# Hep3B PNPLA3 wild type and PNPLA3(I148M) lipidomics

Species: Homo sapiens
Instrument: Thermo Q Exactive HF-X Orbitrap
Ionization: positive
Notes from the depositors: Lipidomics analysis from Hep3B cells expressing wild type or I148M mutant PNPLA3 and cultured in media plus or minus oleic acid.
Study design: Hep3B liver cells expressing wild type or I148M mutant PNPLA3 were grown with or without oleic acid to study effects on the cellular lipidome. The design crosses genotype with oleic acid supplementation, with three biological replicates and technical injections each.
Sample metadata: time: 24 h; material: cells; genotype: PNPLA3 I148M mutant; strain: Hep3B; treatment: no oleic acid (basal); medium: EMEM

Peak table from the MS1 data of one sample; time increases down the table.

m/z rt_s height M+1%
760.5825 1263 1.1e6 -
313.1430 1263 8.9e5 -
271.1512 1263 8.0e5 -
391.2837 1263 7.3e5 -
256.2632 1263 6.3e5 -
914.8890 1263 6.3e5 -
1032.8937 1264 5.1e6 76
1001.7923 1264 2.1e6 85
1022.9065 1264 9.4e5 -
680.4800 1264 9.3e5 -
679.5672 1264 6.0e5 -
723.6009 1265 4.7e6 49
1441.2483 1265 3.6e6 123
1467.2648 1265 3.3e6 114
699.6029 1265 3.1e6 54
747.6038 1265 1.6e6 -
681.5815 1265 1.3e6 -
565.5659 1265 1.1e6 -
732.5492 1265 1.0e6 -
1058.9086 1265 9.9e5 78
537.5348 1265 9.2e5 -
504.0401 1265 5.6e5 -
975.7759 1266 4.0e6 63
1010.8730 1266 3.6e6 73
994.8777 1266 3.3e6 94
653.5491 1266 1.1e6 -
968.8628 1266 6.6e6 75
951.7763 1266 4.0e6 60
1867.6620 1266 2.9e6 126
1655.4600 1266 1.5e6 -
1603.4309 1266 1.1e6 -
1000.8978 1266 1.0e6 -
420.3182 1266 6.4e5 -
986.8736 1267 6.3e6 53
703.6255 1267 6.1e6 -
972.8912 1267 2.0e6 -
313.3210 1267 1.7e6 -
1629.4471 1267 1.6e6 123
384.3254 1267 1.2e6 -
400.3210 1267 8.6e5 -
896.9330 1268 5.0e6 -
912.8399 1268 4.3e6 61
897.9199 1268 3.0e6 -
1841.6446 1268 2.7e6 127
1823.6012 1268 2.4e6 -
729.6580 1268 1.9e6 -
946.8761 1269 4.8e6 65
1796.5793 1269 4.6e6 115
526.4309 1269 1.9e6 -
887.8060 1269 1.8e6 -
584.4723 1269 1.1e6 -
945.8611 1270 4.0e6 -
1815.6304 1270 3.2e6 164
226.2035 1270 2.1e6 -
226.2102 1270 2.0e6 -
226.4544 1270 1.3e6 -
214.3639 1271 4.4e6 -
1770.5630 1271 4.0e6 141
1790.6178 1271 3.9e6 -
658.5948 1271 2.7e6 -
861.7857 1272 1.6e6 -
1744.5501 1273 6.6e6 121
871.2439 1273 6.2e6 -
886.4880 1273 6.1e6 -
899.7449 1273 5.5e6 59
887.5023 1273 3.6e6 -
872.2341 1273 3.5e6 -
219.6996 1273 3.5e6 -
219.7062 1273 3.0e6 -
219.9507 1273 1.7e6 -
614.4834 1273 1.7e6 -
302.7916 1273 1.6e6 -
214.3600 1273 3.2e6 -
219.9567 1273 1.6e6 -
1718.5360 1274 5.6e6 119
274.2736 1274 2.4e6 -
641.6037 1274 1.5e6 -
540.4470 1274 1.2e6 -
1475.3693 1275 3.9e6 146
213.2022 1275 2.3e6 -
213.4469 1275 1.7e6 -
213.4527 1275 1.6e6 -
246.1010 1275 1.1e6 -
1501.3850 1276 6.8e6 112
1692.5169 1276 5.6e6 119
845.5629 1276 3.2e6 69
213.1960 1276 2.8e6 -
852.3441 1276 2.4e6 150
556.4416 1276 1.3e6 -
860.1284 1277 3.9e6 -
994.8776 1277 3.0e6 95
523.4720 1277 1.1e6 -
1315.2021 1278 6.1e6 116
1237.1551 1278 5.5e6 96
1450.3575 1278 2.9e6 -
640.6027 1278 2.7e6 -
671.5738 1278 1.9e6 47
1527.3992 1278 1.9e6 149
247.2419 1278 1.2e6 -
201.1636 1278 8.2e5 -
261.2572 1278 6.0e5 -
1807.6927 1279 6.1e6 134
243.2106 1279 2.5e6 -
614.5869 1279 2.5e6 -
1859.7246 1279 2.2e6 156
1885.7386 1279 2.1e6 145
1194.1113 1279 2.0e6 104
910.7915 1279 1.9e6 -
257.2261 1279 1.8e6 -
1833.7082 1279 1.8e6 137
287.2729 1279 1.7e6 -
215.1793 1279 1.5e6 -
273.2573 1279 1.3e6 -
203.1793 1279 1.1e6 -
925.7606 1279 1.1e6 -
747.6637 1279 1.0e6 58
512.4155 1279 9.9e5 -
917.8346 1279 9.7e5 -
1554.4212 1279 9.5e5 -
1938.7765 1279 9.0e5 -
681.4826 1279 6.8e5 -
399.2503 1279 6.2e5 -
313.2736 1279 5.4e5 -
968.8629 1280 6.1e6 60
697.5891 1280 5.0e6 49
954.8470 1280 3.0e6 73
391.2836 1280 1.3e6 -
1295.1448 1280 1.3e6 -
229.1949 1280 1.0e6 -
367.3356 1280 9.0e5 -
350.3259 1280 7.0e5 -
743.6406 1280 5.0e5 -
1341.2184 1281 6.4e6 103
1367.2340 1281 5.9e6 107
949.8173 1281 1.2e6 -
713.5622 1281 1.0e6 -
1252.1751 1281 8.2e5 -
1542.4200 1281 7.4e5 -
1580.4388 1281 6.8e5 -
1346.1712 1281 6.3e5 -
1001.9025 1281 6.1e5 -
1032.8942 1282 4.5e6 95
744.6644 1282 2.9e6 -
987.8336 1282 1.7e6 77
703.6540 1282 1.1e6 -
645.5813 1282 8.1e5 -
1393.2496 1282 3.9e6 101
746.6581 1282 3.6e6 -
890.8171 1282 2.7e6 62
974.8724 1282 2.3e6 72
383.3303 1282 1.8e6 -
963.9046 1282 1.4e6 -
271.1513 1282 9.1e5 -
977.7940 1282 8.0e5 71
1819.6611 1282 6.7e5 -
218.2112 1282 6.5e5 -
952.7808 1282 6.3e5 -
202.1800 1282 5.6e5 -
1806.6489 1282 5.3e5 -
961.8186 1283 3.9e6 50
1419.2657 1283 2.9e6 107
935.8031 1283 2.8e6 45
862.8209 1283 2.2e6 65
939.7769 1283 2.2e6 67
739.5747 1283 1.4e6 51
537.5352 1283 1.0e6 -
617.5500 1283 9.4e5 -
850.7831 1283 9.1e5 -
1012.8956 1283 8.4e5 -
927.0401 1283 8.1e5 -
739.7024 1283 7.7e5 -
468.3890 1283 7.7e5 -
1011.8341 1283 7.5e5 -
1832.6679 1283 7.1e5 -
951.7769 1283 6.5e5 -
246.2424 1283 5.7e5 -
1372.1871 1283 5.1e5 -
942.8480 1284 4.8e6 68
619.5656 1284 4.6e6 44
885.0875 1284 1.4e6 -
900.6786 1284 1.4e6 -
1793.6479 1284 1.0e6 122
760.5823 1284 1.0e6 -
234.0969 1284 8.8e5 -
901.6979 1284 8.8e5 -
886.0746 1284 7.9e5 -
679.6335 1284 7.6e5 -
1543.4209 1284 5.7e5 -
948.8572 1285 6.3e6 71
591.5342 1285 5.1e6 37
1767.6313 1285 2.7e6 124
864.7990 1285 2.2e6 63
1567.4330 1285 1.3e6 122
223.2040 1285 8.2e5 -
1572.3900 1285 5.1e5 -
223.2102 1285 5.1e5 -
1034.9094 1286 5.4e6 80
913.7616 1286 5.3e6 64
836.8052 1286 3.7e6 64
563.5390 1286 2.3e6 30
